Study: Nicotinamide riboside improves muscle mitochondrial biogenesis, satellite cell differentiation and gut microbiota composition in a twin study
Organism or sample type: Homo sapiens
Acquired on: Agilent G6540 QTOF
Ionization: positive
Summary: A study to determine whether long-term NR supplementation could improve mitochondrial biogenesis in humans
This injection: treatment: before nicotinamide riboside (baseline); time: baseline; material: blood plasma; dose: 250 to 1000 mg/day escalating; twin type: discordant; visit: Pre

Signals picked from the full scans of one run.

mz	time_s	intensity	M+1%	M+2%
537.535	365	1.3e3	-	-
212.147	365	1.1e3	-	-
382.379	365	9.8e2	-	-
663.502	365	9.1e2	-	-
103.955	368	1.3e4	-	-
184.144	369	1.1e3	-	-
212.143	369	8.0e2	-	-
380.337	369	1.3e3	-	-
662.500	371	1.5e3	-	-
540.448	371	8.8e2	-	-
395.356	371	8.1e2	-	-
155.083	372	1.1e3	-	-
146.980	373	2.2e4	-	-
614.485	373	1.0e3	-	-
119.089	373	8.4e2	-	-
214.917	374	8.1e2	-	-
605.387	375	1.0e3	-	-
276.195	375	8.9e2	-	-
312.920	376	1.8e3	-	-
548.495	378	9.4e2	-	-
308.294	380	8.6e2	-	-
239.149	382	9.1e2	-	-
312.325	383	8.2e2	-	-
780.635	384	1.9e3	55	23
384.348	384	1.2e3	-	-
62.929	385	1.4e3	-	-
223.989	385	1.3e3	-	-
309.227	385	1.1e3	-	-
346.009	387	1.5e3	-	-
284.295	388	1.8e3	-	-
547.491	388	2.5e3	-	-
176.103	389	9.2e2	-	-
439.382	391	8.1e2	-	-
664.457	391	1.2e3	-	-
586.462	391	8.4e2	-	-
144.982	392	4.8e4	-	-
436.341	393	1.1e3	-	-
600.473	395	9.0e2	-	-
105.954	396	7.0e3	-	-
663.501	399	8.5e2	-	-
279.162	399	8.1e2	-	-
90.935	401	2.1e3	-	-
309.229	401	9.3e2	-	-
295.213	404	8.4e2	-	-
212.144	410	8.4e2	-	-
235.000	410	1.3e3	-	-
384.347	413	8.9e2	-	-
168.123	415	1.2e3	-	-
195.122	415	1.9e3	-	-
300.290	415	8.3e2	-	-
358.368	418	1.7e3	-	-
708.509	423	1.3e3	-	-
212.147	426	1.0e3	-	-
186.982	426	9.7e2	-	-
208.135	426	8.6e2	-	-
184.986	426	2.0e3	-	-
149.024	427	9.3e2	-	-
273.917	428	8.7e2	-	-
537.535	430	1.7e3	46	-
222.113	430	1.1e3	-	-
663.454	431	2.5e3	-	-
185.985	431	8.2e2	-	-
178.121	432	8.2e2	-	-
556.441	436	8.5e2	-	-
214.917	438	1.4e3	-	-
225.131	440	9.4e2	-	-
383.399	440	1.5e3	-	-
239.149	443	8.9e2	-	-
145.985	443	3.2e3	-	-
380.336	445	1.2e3	-	-
436.342	445	1.4e3	-	-
271.917	446	1.5e3	-	-
279.161	446	8.5e2	-	-
230.890	446	9.4e2	-	-
149.023	448	8.1e2	-	-
147.984	448	1.5e3	-	-
237.172	448	9.4e2	-	-
92.933	449	1.0e3	-	-
182.985	450	3.2e3	15	-
141.959	450	2.0e3	-	-
279.158	451	9.6e2	-	-
199.131	455	1.1e3	-	-
565.566	460	1.0e3	-	-
350.327	461	1.0e3	-	-
110.009	462	1.1e3	-	-
239.150	462	9.7e2	-	-
239.967	464	1.2e3	-	-
151.035	465	3.0e3	-	-
284.296	465	9.4e2	-	-
408.367	466	8.8e2	-	-
178.123	468	8.4e2	-	-
436.342	468	1.4e3	-	-
279.161	468	8.8e2	-	-
284.295	470	9.0e2	-	-
392.288	470	1.4e3	29	-
600.473	471	8.5e2	-	-
160.181	472	1.5e4	9	-
292.942	476	1.4e3	-	-
202.997	476	1.0e3	22	-
452.855	476	8.0e2	-	-
